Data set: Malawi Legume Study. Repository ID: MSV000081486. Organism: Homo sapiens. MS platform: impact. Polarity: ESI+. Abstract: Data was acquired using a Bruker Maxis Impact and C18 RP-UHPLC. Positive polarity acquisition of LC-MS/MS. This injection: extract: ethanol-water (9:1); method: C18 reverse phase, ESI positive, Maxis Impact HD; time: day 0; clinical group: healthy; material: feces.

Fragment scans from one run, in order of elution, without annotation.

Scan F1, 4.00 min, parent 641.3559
+++ [25-100%] | 180.103 / 349.178
++ [5-25%] | 126.092 / 181.106 / 305.186 / 344.166 / 468.248 / 469.248 / 593.334 / 594.330 / 639.299 / 639.380 / 641.352
+ [0-5%] | 188.069 / 212.073 / 228.982 / 245.124 / 273.161 / 284.136 / 289.151 / 301.157 / 320.132 / 331.170 / 334.823 / 343.165 / 350.147 / 350.173 / 351.182 / 381.186 / 451.657 / 470.255 / 498.470 / 514.307 / 552.149 / 581.011 / 595.338

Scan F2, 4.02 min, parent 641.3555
+++ [25-100%] | 180.104 / 349.174 / 468.251 / 593.339
++ [5-25%] | 150.095 / 162.092 / 181.100 / 239.158 / 290.146 / 300.191 / 305.187 / 311.775 / 332.177 / 345.179 / 347.157 / 374.280 / 432.221 / 469.213 / 469.253 / 594.336 / 627.337 / 639.378
+ [0-5%] | 205.121 / 245.166 / 344.168 / 347.127 / 350.190 / 351.095 / 373.119 / 460.273 / 470.264 / 483.262 / 518.699 / 525.667 / 558.504 / 625.337

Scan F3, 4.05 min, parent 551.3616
+++ [25-100%] | 299.176 / 300.184 / 301.190 / 426.274 / 549.346 / 551.360
++ [5-25%] | 227.155 / 241.170 / 302.193 / 424.267 / 425.267 / 427.282
+ [0-5%] | 150.094 / 164.070 / 166.087 / 198.116 / 212.130 / 225.138 / 226.147 / 240.160 / 271.147 / 272.152 / 285.160 / 300.109 / 428.281 / 548.374 / 549.172 / 549.242

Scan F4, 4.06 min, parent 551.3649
+++ [25-100%] | 299.176 / 300.185 / 301.191 / 426.276 / 427.277 / 549.343 / 551.360
++ [5-25%] | 166.085 / 180.104 / 225.138 / 272.154 / 302.195 / 425.264
+ [0-5%] | 122.097 / 209.120 / 211.123 / 212.110 / 213.139 / 226.148 / 227.158 / 229.165 / 239.159 / 241.170 / 245.177 / 271.143 / 285.164 / 300.106 / 303.177 / 305.146 / 336.329 / 338.077 / 424.266 / 428.275 / 548.378 / 549.240 / 549.282

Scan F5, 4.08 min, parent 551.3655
+++ [25-100%] | 301.193 / 426.278 / 551.360
++ [5-25%] | 241.172 / 299.178 / 300.184 / 302.198 / 427.277 / 549.339
+ [0-5%] | 95.086 / 99.987 / 134.046 / 150.094 / 166.085 / 177.054 / 178.090 / 186.126 / 213.138 / 226.148 / 227.157 / 228.168 / 244.952 / 271.144 / 272.154 / 273.165 / 301.153 / 362.093 / 372.179 / 426.081 / 426.335 / 428.293 / 464.094 / 475.143 / 506.115 / 548.354 / 549.236

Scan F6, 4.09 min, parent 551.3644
+++ [25-100%] | 300.182 / 301.194 / 426.278 / 551.362
++ [5-25%] | 177.054 / 180.102 / 227.155 / 241.165 / 271.141 / 299.179 / 302.196 / 427.277 / 549.343
+ [0-5%] | 126.095 / 130.067 / 166.090 / 225.136 / 228.160 / 242.046 / 242.179 / 277.023 / 281.282 / 285.158 / 285.235 / 286.169 / 423.163 / 425.269 / 426.150 / 428.190 / 429.144 / 435.006 / 452.118 / 506.254 / 542.018 / 547.970 / 548.339

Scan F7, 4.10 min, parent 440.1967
+++ [25-100%] | 145.027 / 177.057
++ [5-25%] | 117.038 / 122.099 / 127.041 / 135.118 / 169.107 / 178.060 / 180.063 / 189.172 / 194.064 / 200.052 / 201.060 / 213.129 / 255.078 / 271.121 / 291.134 / 301.156 / 312.005 / 313.172 / 325.102 / 326.111 / 340.021 / 343.165 / 347.118 / 355.100 / 362.004 / 365.208 / 380.678 / 403.089 / 405.291 / 407.256 / 408.229 / 413.199 / 414.230 / 419.262

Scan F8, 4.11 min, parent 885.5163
+++ [25-100%] | 635.350 / 885.515
++ [5-25%] | 121.060 / 145.030 / 157.098 / 177.056 / 196.988 / 283.147 / 283.218 / 293.990 / 297.164 / 343.163 / 353.152 / 355.154 / 361.939 / 374.121 / 422.191 / 440.292 / 466.225 / 469.261 / 510.268 / 511.273 / 512.365 / 527.635 / 573.230 / 591.327 / 598.643 / 628.505 / 636.336 / 696.192 / 760.418 / 761.425 / 837.184 / 874.434 / 882.466 / 883.497

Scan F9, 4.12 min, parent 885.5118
+++ [25-100%] | 343.167 / 635.347 / 760.439 / 885.515
++ [5-25%] | 162.056 / 177.052 / 212.093 / 225.139 / 285.026 / 299.003 / 324.895 / 383.112 / 385.036 / 392.228 / 439.175 / 466.236 / 466.984 / 483.677 / 491.181 / 508.210 / 509.256 / 510.271 / 623.377 / 634.875 / 636.334 / 643.738 / 698.778 / 761.419 / 764.219 / 807.344 / 836.464 / 866.339 / 881.377 / 881.435 / 882.487 / 883.483

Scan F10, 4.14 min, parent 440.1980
+++ [25-100%] | 177.055
++ [5-25%] | 95.081 / 117.035 / 126.091 / 145.030 / 178.060 / 293.187 / 308.041 / 308.070 / 309.070 / 351.090
+ [0-5%] | 116.011 / 149.058 / 152.181 / 166.086 / 170.022 / 174.060 / 191.029 / 194.032 / 248.055 / 265.134 / 282.133 / 294.083 / 299.256 / 316.176 / 326.661 / 331.041 / 348.278 / 367.141 / 375.163 / 382.953 / 400.795 / 413.186 / 423.164 / 431.719 / 437.690

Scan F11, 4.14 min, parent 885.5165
+++ [25-100%] | 635.349 / 760.432 / 885.515
++ [5-25%] | 177.054 / 193.083 / 196.178 / 197.026 / 225.140 / 317.092 / 343.166 / 344.169 / 367.170 / 459.655 / 468.241 / 469.257 / 492.250 / 501.303 / 508.248 / 510.237 / 510.261 / 536.134 / 578.132 / 626.587 / 633.332 / 636.340 / 695.621 / 744.394 / 760.335 / 761.435 / 762.432 / 762.910 / 791.705 / 851.233 / 879.377 / 883.411 / 883.494

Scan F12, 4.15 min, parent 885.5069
+++ [25-100%] | 343.166 / 635.344 / 760.436 / 885.513
++ [5-25%] | 120.087 / 177.055 / 178.056 / 225.146 / 270.116 / 271.142 / 315.067 / 363.187 / 381.107 / 404.132 / 418.207 / 436.241 / 447.234 / 458.997 / 464.222 / 466.224 / 509.259 / 515.316 / 591.779 / 593.332 / 611.239 / 611.738 / 612.496 / 636.359 / 658.836 / 665.110 / 710.160 / 761.431 / 762.421 / 787.402 / 882.500 / 883.482

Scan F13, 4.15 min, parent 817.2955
+++ [25-100%] | 177.055 / 817.292
++ [5-25%] | 138.066 / 139.036 / 147.046 / 167.070 / 179.063 / 180.100 / 197.013 / 216.031 / 224.068 / 261.119 / 264.082 / 320.908 / 335.095 / 390.251 / 427.696 / 441.203 / 442.195 / 461.207 / 467.193 / 476.128 / 542.113 / 545.075 / 550.566 / 630.266 / 631.258 / 631.300 / 651.236 / 700.847 / 731.837 / 736.186 / 769.336 / 796.319 / 800.405 / 813.326

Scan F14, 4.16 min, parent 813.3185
+++ [25-100%] | 147.044 / 177.056 / 213.055 / 653.242 / 813.323
++ [5-25%] | 130.051 / 135.113 / 145.029 / 178.061 / 179.044 / 209.083 / 209.793 / 231.146 / 297.033 / 313.132 / 324.096 / 335.088 / 345.188 / 346.097 / 348.087 / 358.140 / 367.125 / 399.706 / 407.174 / 420.197 / 441.206 / 472.278 / 600.380 / 631.276 / 632.258 / 636.663 / 638.245 / 645.456 / 649.469 / 811.400 / 811.461

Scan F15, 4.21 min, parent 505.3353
+++ [25-100%] | 505.337
++ [5-25%] | 185.132 / 273.222 / 444.310
+ [0-5%] | 97.063 / 100.044 / 118.031 / 145.103 / 161.125 / 170.077 / 180.103 / 192.103 / 255.206 / 274.225 / 278.110 / 331.267 / 345.289 / 354.138 / 363.252 / 374.978 / 392.382 / 397.099 / 415.288 / 416.288 / 417.088 / 425.869 / 445.271 / 445.321 / 451.488 / 459.760 / 464.169 / 469.266 / 486.199 / 486.342 / 495.751 / 503.321

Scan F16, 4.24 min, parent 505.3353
+++ [25-100%] | 505.336
+ [0-5%] | 85.083 / 112.086 / 133.104 / 140.074 / 161.134 / 163.115 / 167.109 / 168.104 / 179.072 / 180.076 / 214.028 / 219.148 / 237.154 / 273.214 / 274.213 / 294.916 / 300.182 / 306.096 / 324.190 / 326.664 / 345.919 / 352.087 / 352.236 / 375.129 / 434.232 / 444.314 / 444.361 / 445.315 / 447.870 / 458.035 / 458.935 / 466.217 / 468.290 / 487.325 / 503.329

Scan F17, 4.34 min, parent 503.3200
+++ [25-100%] | 503.319
++ [5-25%] | 111.081 / 121.103 / 130.096 / 140.039 / 147.054 / 149.064 / 158.027 / 171.118 / 180.105 / 194.046 / 225.109 / 225.146 / 235.127 / 249.120 / 278.236 / 290.109 / 291.062 / 291.128 / 313.182 / 338.220 / 343.137 / 346.652 / 349.041 / 349.113 / 369.709 / 378.273 / 386.779 / 403.241 / 403.479 / 437.896 / 438.660 / 440.651 / 469.290 / 501.188 / 501.259

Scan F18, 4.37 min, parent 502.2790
+++ [25-100%] | 277.217 / 278.222 / 500.283
++ [5-25%] | 131.089 / 177.017 / 177.092 / 180.103 / 185.091 / 216.149 / 263.081 / 267.175 / 283.061 / 290.161 / 293.950 / 294.025 / 341.005 / 342.217 / 344.165 / 366.008 / 390.131 / 392.752 / 399.139 / 408.030 / 411.308 / 419.868 / 438.173 / 442.284 / 457.043 / 458.155 / 467.809 / 468.049 / 478.262 / 483.175 / 486.338 / 499.318 / 499.732

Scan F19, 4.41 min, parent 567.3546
+++ [25-100%] | 180.104 / 564.371 / 565.368 / 567.350
++ [5-25%] | 80.008 / 139.075 / 149.063 / 149.132 / 149.164 / 160.080 / 161.138 / 210.156 / 214.105 / 250.011 / 296.075 / 299.058 / 304.911 / 305.185 / 306.171 / 326.164 / 331.018 / 345.188 / 369.218 / 395.140 / 421.983 / 425.711 / 444.417 / 464.275 / 466.407 / 466.680 / 470.781 / 487.105 / 512.509 / 516.034 / 528.997 / 564.330

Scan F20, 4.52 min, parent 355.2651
+++ [25-100%] | 355.267
++ [5-25%] | 81.070 / 119.089 / 133.102 / 145.099 / 159.117 / 213.165 / 243.172 / 245.155 / 337.254
+ [0-5%] | 107.087 / 117.069 / 121.098 / 163.055 / 167.105 / 183.116 / 185.130 / 196.100 / 196.116 / 199.150 / 209.131 / 215.040 / 237.064 / 249.187 / 256.020 / 259.170 / 261.184 / 270.012 / 273.175 / 284.095 / 306.985 / 307.007 / 319.244 / 335.112 / 338.270 / 339.155

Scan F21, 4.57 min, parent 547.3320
+++ [25-100%] | 255.152 / 362.223 / 422.248 / 423.247 / 547.324
++ [5-25%] | 133.067 / 149.136 / 160.074 / 180.101 / 191.147 / 194.123 / 236.135 / 256.900 / 298.160 / 304.152 / 314.011 / 319.163 / 331.798 / 346.188 / 349.217 / 369.202 / 424.258 / 428.657 / 440.219 / 449.223 / 467.698 / 479.254 / 491.196 / 491.343 / 494.191 / 496.859 / 508.244 / 516.152 / 529.225 / 544.220 / 545.269

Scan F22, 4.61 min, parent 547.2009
+++ [25-100%] | 147.047 / 383.148
++ [5-25%] | 126.098 / 174.013 / 180.103 / 195.030 / 210.063 / 215.158 / 231.110 / 245.064 / 247.054 / 249.093 / 255.154 / 279.267 / 280.143 / 283.123 / 290.095 / 298.974 / 299.078 / 309.228 / 317.241 / 337.107 / 338.112 / 339.044 / 351.135 / 352.139 / 367.150 / 374.268 / 384.156 / 422.247 / 432.149 / 454.882 / 464.959 / 470.785 / 490.003 / 547.196

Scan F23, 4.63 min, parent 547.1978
+++ [25-100%] | 180.105 / 257.164 / 305.186 / 383.158
++ [5-25%] | 84.086 / 121.090 / 135.100 / 141.070 / 147.048 / 167.048 / 181.105 / 184.110 / 197.023 / 207.129 / 219.017 / 226.141 / 245.163 / 296.259 / 303.125 / 308.012 / 351.663 / 384.141 / 422.239 / 424.265 / 425.883 / 478.699 / 487.151 / 487.206 / 497.983 / 514.964 / 527.292 / 530.829 / 544.365 / 545.111 / 545.310 / 545.348

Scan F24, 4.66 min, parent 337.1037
+++ [25-100%] | 180.104 / 337.108
++ [5-25%] | 126.100 / 140.068 / 162.061 / 178.032 / 181.105 / 216.097 / 224.059 / 242.072 / 263.111 / 278.988 / 294.996 / 303.148 / 303.174 / 315.110 / 317.155 / 317.657 / 318.161 / 318.668 / 319.163 / 326.653 / 331.135 / 335.218
+ [0-5%] | 81.070 / 83.084 / 121.083 / 143.089 / 206.049 / 212.934 / 254.069 / 261.951 / 273.098 / 295.098 / 305.194 / 314.222

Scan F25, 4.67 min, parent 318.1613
+++ [25-100%] | 180.103 / 242.073
++ [5-25%] | 126.092 / 149.061 / 181.105 / 206.054 / 222.040 / 224.059
+ [0-5%] | 79.055 / 106.067 / 120.081 / 131.034 / 133.102 / 134.028 / 136.118 / 137.141 / 138.091 / 150.064 / 160.041 / 162.092 / 178.060 / 183.068 / 188.060 / 189.173 / 195.013 / 196.063 / 200.059 / 208.062 / 214.080 / 217.163 / 228.072 / 243.074 / 269.158 / 296.067 / 313.002 / 316.237

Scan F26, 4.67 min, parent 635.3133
+++ [25-100%] | 180.104 / 224.064 / 349.144 / 367.158 / 635.315
++ [5-25%] | 206.051 / 236.059 / 242.073 / 271.146 / 299.149 / 305.181 / 306.183 / 331.132 / 343.136 / 344.181 / 345.148 / 350.148 / 361.147 / 368.150 / 369.160 / 403.152 / 454.197 / 456.218 / 510.226 / 511.233 / 628.335
+ [0-5%] | 168.104 / 181.098 / 230.041 / 256.090 / 332.132 / 503.096 / 511.193 / 528.276 / 631.242 / 633.425

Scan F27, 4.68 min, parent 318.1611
+++ [25-100%] | 180.103 / 242.072
++ [5-25%] | 126.091 / 180.070 / 181.106 / 206.050 / 224.061 / 243.073 / 318.166
+ [0-5%] | 83.085 / 120.083 / 121.088 / 138.091 / 178.057 / 197.067 / 198.084 / 222.049 / 240.057 / 246.062 / 305.189

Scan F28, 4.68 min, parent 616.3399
+++ [25-100%] | 180.103 / 202.085 / 315.169 / 327.170
++ [5-25%] | 148.075 / 181.106 / 203.089 / 224.060 / 242.071 / 305.188 / 306.194 / 316.173 / 349.146 / 367.155 / 456.217 / 510.228
+ [0-5%] | 206.050 / 328.168 / 331.136 / 350.151 / 368.159 / 597.363

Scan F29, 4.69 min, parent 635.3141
+++ [25-100%] | 349.145 / 367.156 / 510.230 / 635.312
++ [5-25%] | 180.104 / 206.050 / 224.061 / 236.061 / 242.071 / 254.073 / 305.193 / 331.133 / 343.139 / 350.153 / 361.144 / 368.159 / 385.139 / 456.218
+ [0-5%] | 127.984 / 181.105 / 207.057 / 218.051 / 256.084 / 270.141 / 272.080 / 318.157 / 349.092 / 369.151 / 385.066 / 511.227 / 512.243 / 548.175 / 586.114 / 605.398 / 633.268 / 633.405

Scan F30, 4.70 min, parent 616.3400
+++ [25-100%] | 180.103 / 202.085 / 315.170 / 327.169
++ [5-25%] | 148.075 / 181.106 / 224.060 / 305.188 / 316.172 / 349.147 / 367.156 / 510.226
+ [0-5%] | 203.090 / 206.049 / 242.072 / 283.181 / 306.192 / 328.170 / 331.136 / 350.148 / 368.159 / 456.220 / 457.224 / 511.234 / 597.371

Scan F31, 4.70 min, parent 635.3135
+++ [25-100%] | 180.102 / 224.062 / 349.145 / 367.154 / 635.315
++ [5-25%] | 206.048 / 242.073 / 254.071 / 305.193 / 331.136 / 350.151 / 361.148 / 368.163 / 456.222 / 457.219 / 474.232 / 510.230
+ [0-5%] | 126.092 / 140.069 / 181.102 / 207.054 / 210.080 / 236.061 / 238.078 / 272.084 / 367.089 / 369.164 / 385.145 / 403.161 / 432.075 / 511.238 / 513.209 / 548.185 / 588.321 / 632.253 / 633.362

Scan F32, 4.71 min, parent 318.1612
+++ [25-100%] | 180.103 / 242.071
++ [5-25%] | 120.080 / 181.105 / 206.051 / 224.060 / 242.036
+ [0-5%] | 88.077 / 110.100 / 121.089 / 126.094 / 126.946 / 134.096 / 138.095 / 150.095 / 162.098 / 179.840 / 180.065 / 196.067 / 200.076 / 208.047 / 213.031 / 214.072 / 219.085 / 222.042 / 224.022 / 225.062 / 240.054 / 258.073 / 259.133 / 275.158

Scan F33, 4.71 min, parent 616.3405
+++ [25-100%] | 180.103 / 202.086 / 315.169 / 327.169
++ [5-25%] | 148.074 / 181.105 / 203.088 / 224.061 / 305.187 / 316.171 / 328.171 / 349.148 / 367.154
+ [0-5%] | 166.087 / 206.050 / 242.072 / 246.921 / 306.197 / 331.134 / 368.154 / 456.210 / 510.227 / 511.221 / 597.366

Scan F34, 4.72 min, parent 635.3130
+++ [25-100%] | 180.102 / 349.143 / 367.155 / 510.230 / 635.311
++ [5-25%] | 206.053 / 224.061 / 242.072 / 254.068 / 305.180 / 306.182 / 331.135 / 345.140 / 361.145 / 368.155 / 403.154 / 456.219 / 511.231 / 548.183
+ [0-5%] | 92.968 / 115.058 / 150.091 / 152.024 / 181.106 / 218.052 / 225.947 / 343.152 / 350.145 / 350.232 / 378.380 / 491.010 / 516.276 / 531.117 / 579.241 / 613.854 / 633.334

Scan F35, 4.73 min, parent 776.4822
+++ [25-100%] | 180.103 / 359.197 / 484.282 / 485.284
++ [5-25%] | 132.054 / 230.057 / 247.069 / 256.119 / 271.158 / 286.996 / 293.181 / 303.130 / 303.171 / 305.187 / 343.037 / 349.145 / 359.134 / 360.203 / 369.143 / 391.086 / 444.059 / 468.490 / 483.231 / 485.240 / 493.010 / 511.244 / 514.784 / 588.051 / 592.267 / 635.314 / 666.703 / 725.755 / 728.045 / 750.899 / 763.860 / 772.582

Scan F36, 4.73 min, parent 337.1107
+++ [25-100%] | 180.105 / 224.061 / 242.070 / 318.160 / 337.106
++ [5-25%] | 83.087 / 120.084 / 126.094 / 181.106 / 206.049 / 240.061 / 305.187 / 318.663
+ [0-5%] | 108.084 / 131.007 / 162.091 / 225.062 / 227.996 / 247.080 / 258.067 / 317.143 / 326.167 / 326.665

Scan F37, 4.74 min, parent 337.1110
+++ [25-100%] | 180.103
++ [5-25%] | 180.068 / 181.107 / 206.052 / 224.060 / 240.057 / 242.071 / 258.066 / 305.188 / 318.159 / 318.659
+ [0-5%] | 82.946 / 120.084 / 122.095 / 126.092 / 134.030 / 153.087 / 161.036 / 170.985 / 182.108 / 199.153 / 218.027 / 222.030 / 227.243 / 249.146 / 277.008 / 285.125 / 293.197 / 304.276 / 313.014 / 317.146 / 318.123 / 326.133 / 326.740 / 327.158 / 328.939

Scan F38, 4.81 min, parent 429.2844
+++ [25-100%] | 429.283
++ [5-25%] | 79.056 / 97.102 / 99.044 / 112.926 / 133.098 / 136.011 / 161.132 / 179.900 / 187.146 / 192.033 / 197.018 / 208.086 / 270.181 / 277.028 / 313.219 / 316.085 / 325.283 / 329.201 / 334.924 / 336.136 / 344.690 / 357.287 / 377.859 / 379.023 / 384.306 / 384.922 / 397.114 / 408.110 / 408.271 / 410.199 / 411.260 / 426.086 / 427.257 / 427.701
+ [0-5%] | 427.289

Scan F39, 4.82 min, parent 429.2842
+++ [25-100%] | 429.283
++ [5-25%] | 88.074 / 144.067 / 145.091 / 171.978 / 172.956 / 175.120 / 186.074 / 221.117 / 229.026 / 241.097 / 270.081 / 292.849 / 301.922 / 329.288 / 330.120 / 352.025 / 357.225 / 368.097 / 368.677 / 370.231 / 383.111 / 384.683 / 392.186 / 394.263 / 407.132 / 408.043 / 410.157 / 412.216 / 412.312 / 413.304 / 417.799 / 419.249 / 426.693 / 427.268 / 427.320

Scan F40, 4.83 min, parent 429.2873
+++ [25-100%] | 429.282
++ [5-25%] | 81.070 / 102.057 / 124.074 / 125.061 / 130.070 / 137.063 / 149.026 / 192.104 / 239.921 / 250.786 / 279.128 / 295.148 / 301.197 / 304.112 / 344.929 / 379.113 / 389.419 / 404.692 / 406.722 / 408.118 / 409.067 / 409.123 / 410.245 / 413.216 / 414.304 / 414.343 / 427.306
+ [0-5%] | 238.991 / 240.110 / 257.098 / 298.106 / 308.064 / 363.878 / 409.291 / 414.726
